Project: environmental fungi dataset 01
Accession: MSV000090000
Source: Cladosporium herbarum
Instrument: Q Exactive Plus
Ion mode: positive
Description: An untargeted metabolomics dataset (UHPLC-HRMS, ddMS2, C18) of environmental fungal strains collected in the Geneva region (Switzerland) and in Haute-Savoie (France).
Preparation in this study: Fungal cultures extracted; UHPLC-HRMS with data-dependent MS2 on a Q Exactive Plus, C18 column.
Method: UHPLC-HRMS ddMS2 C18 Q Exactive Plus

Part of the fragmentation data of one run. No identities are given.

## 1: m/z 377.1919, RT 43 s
377.1920	100
341.1709	100
293.1495	84
216.1231	59
359.1813	58
116.0709	28
215.1392	20
72.0815	19
150.0915	19
84.0814	18
198.1127	14
70.0659	11
114.0916	9
180.1019	7
323.1604	7
97.0288	5
234.1338	5
199.1207	5
112.0399	5
126.0917	4
55.0551	4
242.1010	4
152.1071	3
196.0965	3
96.0810	2
154.0862	2
86.0970	2
114.0552	2
194.0815	2
110.0604	2
311.1606	2
305.1497	2
69.0342	2
87.0320	2
94.0658	2
128.0701	2

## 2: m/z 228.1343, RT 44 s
211.1077	100
141.1023	34
169.0972	18
113.1076	17
85.0403	16
113.0348	6
96.0812	4
86.0970	4
69.0706	4
228.1343	4
84.0815	2
73.0402	2
183.1126	1
70.0658	1

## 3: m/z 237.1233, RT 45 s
120.0811	100
139.0182	25
213.9227	19
121.0079	12
237.1228	8
167.0493	8
55.9352	6
183.9123	5
201.9229	4
103.0547	4
231.9342	4
203.9383	4
169.9323	2
195.0808	2
219.9339	2
163.0182	2
181.0288	2
93.0706	2
97.0082	2
209.0603	1
185.9279	1
191.0488	1

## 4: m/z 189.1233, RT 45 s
86.0971	100
132.1021	64
143.1180	49
189.1234	6
136.9526	5
178.9640	4
90.9482	4
75.0559	3
118.9430	2
121.9730	2
120.9654	2
69.0707	2
164.9851	1

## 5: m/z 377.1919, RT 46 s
377.1917	100
341.1708	93
293.1494	70
359.1813	54
216.1231	48
116.0710	25
215.1388	18
72.0816	18
150.0916	15
84.0815	14
70.0658	12
198.1127	12
114.0919	8
180.1015	7
323.1604	6
86.0969	6
97.0287	5
311.1610	5
55.0551	5
85.0289	4
112.0396	4
199.1197	2
194.0808	2
82.0658	2
69.0342	2
114.0555	2
152.1068	2
156.1021	2
242.1015	2
56.0502	2
96.0813	1
184.0965	1
126.0917	1
138.0906	1
84.0450	1
359.1358	1

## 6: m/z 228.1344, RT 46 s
211.1077	100
141.1023	39
113.1077	18
169.0971	16
85.0403	14
86.0970	6
96.0813	5
69.0705	4
228.1343	3
73.0403	3
113.0348	3
84.0814	2
183.1133	1
186.0121	1

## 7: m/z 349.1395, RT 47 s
331.1289	100
130.0653	38
210.0916	25
276.1235	23
349.1395	21
170.0601	17
144.0809	16
195.0919	9
145.0760	8
258.1127	8
217.0976	7
169.0763	3
118.0653	3
105.0701	2
172.0755	2
97.0286	2
146.0604	2
143.0735	2
105.0628	2
113.0714	1
58.0660	1

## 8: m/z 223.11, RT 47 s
209.0116	100
120.0810	94
207.0321	24
91.0579	23
73.0475	21
190.9991	9
149.0235	6
169.0345	6
223.1088	5
103.0543	5
214.9859	2
210.9912	2
176.9857	2
196.9746	2
75.0272	2
151.0236	1
133.0138	1
177.0546	1

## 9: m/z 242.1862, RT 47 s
242.1862	100
225.1598	95
84.0815	22
86.0971	17
141.1022	16
85.0403	12
197.1649	11
112.0761	10
113.1077	8
152.1431	6
129.1026	4
69.0706	4
113.0349	3
96.0811	3
73.0403	2
67.0551	2
70.0658	1
169.0972	1

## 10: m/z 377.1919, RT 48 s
377.1918	100
341.1707	86
293.1495	62
359.1815	55
216.1232	48
116.0710	21
215.1391	18
72.0815	16
150.0911	15
84.0816	11
70.0660	11
198.1124	11
114.0919	8
323.1613	7
86.0971	6
311.1606	6
112.0397	6
180.1020	5
82.0658	5
69.0343	4
234.1338	3
55.0551	3
126.0917	3
97.0290	3
242.1025	3
156.1019	2
199.1196	2
85.0291	2
83.0496	2
84.0452	2
184.0972	2
99.0443	2
96.0815	2
305.1508	2
73.0291	2
114.0552	2

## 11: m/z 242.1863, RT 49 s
242.1863	100
225.1599	97
84.0815	21
141.1023	16
86.0971	14
197.1649	14
113.1077	12
85.0403	11
112.0760	7
152.1435	6
129.1026	4
113.0348	4
69.0707	3
66.0249	3
169.0975	3
96.0812	3
67.0552	2
180.1382	1

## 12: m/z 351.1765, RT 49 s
267.1341	100
315.1551	44
108.0448	19
333.1646	14
81.0340	12
221.1288	11
297.1449	11
86.0972	10
189.1228	10
351.1718	9
132.1018	5
85.0403	2
97.0291	2
69.0341	2
251.1388	2
210.1130	2
136.0393	1
143.1181	1
112.0398	1
164.1067	1
279.1333	1
99.0325	1
69.8980	1

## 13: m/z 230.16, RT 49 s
70.0659	100
71.0692	53
230.1582	45
178.9647	3
184.1530	2
86.0972	2
136.9534	2
164.9846	2
206.9955	1
118.9427	1

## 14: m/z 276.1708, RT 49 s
276.1710	100
259.1443	93
91.0548	39
120.0811	24
84.0815	22
86.0971	15
175.0868	11
132.1022	10
60.0452	10
231.1502	10
145.0614	8
112.0760	7
129.1030	7
189.1237	6
130.0652	5
186.1281	4
203.0818	4
117.0661	4
113.0350	4
143.1184	2
210.0911	2
67.0551	1
103.0544	1
136.0621	1
145.0715	1
146.0603	1
119.0732	1
189.1080	1
158.0598	1
248.1499	1
69.0708	1
208.1408	1

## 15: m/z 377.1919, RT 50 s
377.1922	100
341.1710	100
293.1498	60
359.1818	49
216.1232	47
116.0710	27
215.1390	18
84.0815	17
72.0815	17
150.0912	14
70.0658	12
198.1128	8
180.1021	7
114.0917	7
86.0971	7
323.1611	6
242.1030	6
194.0823	5
97.0286	4
154.0864	3
55.0552	3
311.1608	3
85.0289	3
99.0448	2
69.0345	2
126.0918	2
112.0396	2
81.0339	2
87.0319	2
114.0553	2
82.0658	2
84.0452	2
234.1336	2
156.1021	2
199.1212	2
142.0505	1

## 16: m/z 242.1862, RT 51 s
242.1862	100
225.1598	90
84.0815	24
141.1023	17
86.0971	16
113.1076	13
197.1649	11
112.0761	9
85.0403	9
152.1436	6
113.0350	6
129.1024	5
169.0971	4
69.0707	3
114.0431	2
67.0551	1

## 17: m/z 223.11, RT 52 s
120.0811	100
166.0863	55
209.0115	51
177.1022	23
73.0475	10
207.0320	10
91.0579	8
223.1079	5
103.0546	4
191.0016	4
149.0237	3
169.0343	1
192.9809	1
131.0492	1
75.0270	1

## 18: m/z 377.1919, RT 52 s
341.1708	100
377.1923	96
293.1498	72
359.1812	53
216.1231	52
116.0709	27
215.1391	22
84.0815	20
150.0912	19
72.0815	18
198.1128	13
70.0659	10
65.9676	9
323.1602	7
114.0917	7
180.1023	7
126.0916	5
199.1204	5
154.0870	3
242.1021	3
97.0290	3
234.1337	3
112.0399	3
69.0342	3
85.0289	3
81.0340	2
82.0657	2
86.0968	2
311.1618	2
156.1015	2
84.0450	2
184.0968	2
114.0555	2
110.0604	2
138.0915	2
73.0290	2

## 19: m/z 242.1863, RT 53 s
242.1863	100
225.1598	92
84.0814	22
86.0971	16
141.1024	16
113.1077	14
197.1649	11
85.0403	8
112.0761	8
152.1434	6
113.0349	5
129.1025	4
169.0969	3
69.0706	3
96.0815	2
67.0551	1

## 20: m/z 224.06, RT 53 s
121.0845	100
167.0899	64
120.0811	45
178.1061	30
210.0120	23
166.0864	19
200.9727	13
177.9564	11
208.0314	9
158.9772	8
91.0585	7
130.9823	7
155.9749	7
73.0474	6
156.9826	5
93.0705	5
177.1023	3
92.0574	3
132.9586	3
209.0119	3
156.9977	3
104.0580	3
172.9922	3
174.9928	3
114.9486	3
116.9664	3
66.9474	2
165.0546	2
103.0546	1
201.0235	1
79.0549	1
199.0451	1

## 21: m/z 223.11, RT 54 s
120.0810	100
166.0863	64
177.1022	23
209.0115	16
223.1077	5
103.0546	4
73.0476	3
91.0582	3
207.0316	3
149.0597	2
131.0490	1
149.0231	1
107.0494	1

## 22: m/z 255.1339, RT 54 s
175.1230	100
148.1121	68
84.0815	16
237.1232	14
158.0966	10
94.0657	9
219.1128	7
176.1074	6
133.0888	4
120.0806	4
82.0659	4
213.9230	3
96.0813	3
132.0811	3
226.9802	3
67.0551	3
163.1231	3
146.0968	3
143.0735	2
184.9694	2
122.0608	1
134.0968	1
56.0504	1

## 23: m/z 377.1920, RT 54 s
341.1711	100
377.1923	95
293.1498	65
359.1816	55
216.1234	49
72.0816	21
116.0711	21
84.0814	18
215.1390	18
150.0916	17
70.0661	14
198.1132	12
323.1609	9
114.0921	8
180.1024	6
112.0398	5
55.0550	5
97.0289	4
199.1204	4
242.1029	3
69.0343	2
84.0450	2
154.0862	2
127.0397	2
81.0339	2
85.0290	2
184.0966	2
194.0818	2
83.0498	2
126.0917	2
86.0972	2
114.0553	2
82.0656	2
96.0450	2
156.1020	2
96.0814	2

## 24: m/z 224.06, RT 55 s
121.0845	100
167.0899	65
120.0811	44
210.0122	32
178.1060	31
166.0864	21
200.9724	14
208.0326	10
177.9564	10
158.9770	9
155.9748	9
93.0706	6
156.9826	6
91.0584	6
73.0476	6
130.9823	6
165.0546	4
209.0117	4
132.9587	4
116.9663	4
177.1024	3
172.9927	3
104.0580	3
74.0472	3
156.9967	3
114.9486	2
90.9480	2
195.9670	2
192.0009	2
92.0570	2
201.0240	2
96.9383	1
163.9768	1
118.9431	1
79.0547	1
102.9485	1

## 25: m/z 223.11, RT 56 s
120.0811	100
166.0863	64
209.0117	31
177.1024	24
207.0316	8
73.0475	7
223.1083	6
91.0580	5
103.0546	4

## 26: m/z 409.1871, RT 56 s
188.0706	100
205.0973	92
146.0602	56
118.0653	22
144.0809	12
373.1444	11
61.0114	10
159.0919	5
325.1205	5
391.1546	4
116.0710	4
248.0974	3
70.0659	3
182.0654	3
132.0808	3
279.8768	2

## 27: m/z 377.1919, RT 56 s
341.1708	100
377.1922	97
293.1495	76
216.1232	55
359.1812	53
116.0710	24
215.1391	19
150.0916	19
72.0815	19
84.0815	17
70.0660	12
198.1122	10
114.0917	9
323.1601	8
180.1023	6
55.0551	6
242.1022	6
86.0969	5
112.0397	5
85.0288	4
82.0656	4
81.0341	3
96.0450	3
69.0341	3
97.0288	3
184.0974	2
234.1340	2
199.1208	2
87.0321	2
126.0915	2
110.0602	2
114.0551	2
99.0444	2
154.0862	2
293.1242	2
152.1075	2

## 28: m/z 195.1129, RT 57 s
195.1128	100
70.0659	47
98.0606	22
136.0476	2
139.0184	2
89.0604	1
135.0441	1

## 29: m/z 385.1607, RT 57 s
301.1185	100
349.1393	61
120.0811	42
367.1493	26
108.0447	20
223.1080	16
81.0341	13
331.1295	13
255.1127	9
385.1618	9
253.0766	8
154.0504	7
166.0864	7
252.0733	6
97.0288	4
70.0661	4
91.0548	4
140.0708	3
171.0812	3
69.0344	2
67.0549	2
211.1075	2
198.0921	2
85.0405	2
112.0397	2
244.0960	2
127.0393	2
177.1027	2
85.0293	2
84.0451	2
162.0781	2
132.0811	2
313.1161	2
103.0548	2
138.0558	2
65.9743	2

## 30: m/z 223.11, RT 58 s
120.0811	100
166.0863	62
209.0117	57
177.1024	21
207.0319	11
73.0475	10
91.0581	9
103.0547	4
223.1086	3
169.0346	3
149.0235	3
191.0016	2
192.9802	1
196.9738	1

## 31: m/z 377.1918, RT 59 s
377.1918	100
341.1707	94
293.1496	72
359.1812	53
216.1231	49
116.0709	23
150.0914	20
215.1389	19
84.0815	16
72.0815	15
198.1118	9
70.0659	9
323.1609	8
114.0916	7
112.0397	6
97.0288	6
85.0288	5
180.1020	5
242.1027	4
154.0862	4
126.0914	4
69.0341	2
55.0551	2
114.0552	2
110.0600	2
341.1283	2
86.0970	2
156.1021	2
196.0973	2
152.1068	2
234.1340	2
99.0443	2
82.0658	2
81.0342	2
73.0291	1
199.1213	1

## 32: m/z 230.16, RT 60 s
116.0710	100
117.0743	77
86.0971	74
87.1004	54
70.0659	34
230.1583	32
71.0693	15
69.0706	8
184.1162	5
70.0740	5
178.9636	4
206.9951	4
84.0450	4
118.9429	2
90.9483	2
136.9535	1
73.0849	1
72.0815	1
188.9835	1
159.9763	1

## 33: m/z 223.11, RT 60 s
209.0116	100
120.0810	96
166.0863	50
207.0317	25
73.0475	23
177.1024	18
91.0580	16
192.9814	6
169.0346	5
191.0015	5
149.0237	5
103.0546	3
176.9867	2
133.0145	2
93.0368	1
149.0594	1
214.7719	1

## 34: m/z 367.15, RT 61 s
349.1393	100
229.0974	68
146.0601	45
367.1490	45
188.0705	31
332.1124	25
130.0653	22
144.0809	21
156.0808	20
118.0654	19
331.1289	18
258.1124	13
276.1228	13
132.0807	11
168.0808	10
183.0926	9
65.9311	8
218.0656	8
85.0292	8
170.0598	8
202.0862	8
271.1071	7
303.1338	5
296.0936	5
184.0756	5
301.1191	4
131.0341	4
65.9349	2
97.0287	2
158.0962	2
254.0810	2
283.1073	2
182.0601	2
205.0968	2
159.0914	2
129.0699	2

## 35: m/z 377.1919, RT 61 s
377.1920	100
341.1708	95
293.1496	78
359.1814	58
216.1230	55
116.0709	23
150.0915	22
215.1388	17
72.0816	17
84.0814	16
70.0659	14
198.1120	13
114.0916	10
55.0549	8
180.1022	6
323.1602	6
242.1023	6
97.0289	4
199.1206	3
154.0866	3
112.0394	3
86.0969	3
84.0450	3
85.0289	3
234.1341	3
126.0917	2
114.0553	2
82.0657	2
138.0915	2
81.0342	2
69.0341	2
184.0971	2
156.1023	2
94.0656	2
269.0270	2
194.0818	2

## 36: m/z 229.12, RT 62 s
116.0710	100
86.0971	71
70.0659	26
183.1130	9
69.0707	8
72.0815	7
84.0451	6
118.0865	3
211.1081	1
229.1181	1

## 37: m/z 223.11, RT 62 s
209.0116	100
120.0810	54
166.0863	33
207.0317	24
73.0475	21
91.0579	19
177.1026	12
149.0236	6
191.0016	5
169.0349	5
192.9810	4
133.0141	2
214.9859	2
177.0538	2
151.0246	1
176.9844	1

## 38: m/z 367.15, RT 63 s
349.1394	100
229.0972	69
367.1496	49
146.0603	47
188.0706	42
332.1133	34
144.0809	32
130.0656	25
118.0651	21
156.0807	20
331.1295	18
301.1184	14
258.1129	14
65.9356	14
276.1236	14
168.0811	14
132.0809	13
218.0664	10
170.0604	10
202.0860	10
183.0921	9
65.9318	5
120.0812	4
85.0291	4
271.1066	3
69.0343	3
112.0507	3
296.0948	3
184.0777	3
131.0339	3
97.0290	2
247.1087	2
230.0809	2
154.0511	2
118.1578	2
117.0703	2

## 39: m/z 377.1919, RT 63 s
377.1919	100
341.1711	81
293.1496	71
359.1815	47
216.1231	45
116.0709	18
70.0660	15
150.0912	15
215.1400	15
72.0815	14
84.0813	11
198.1126	11
114.0917	10
323.1595	4
180.1022	4
85.0291	3
199.1195	3
86.0972	3
81.0344	2
112.0400	2
84.0450	2
70.8781	2

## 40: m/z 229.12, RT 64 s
116.0710	100
86.0971	73
70.0659	23
183.1129	9
72.0815	7
84.0451	7
69.0706	7
118.0865	3
211.1085	1
187.0083	1
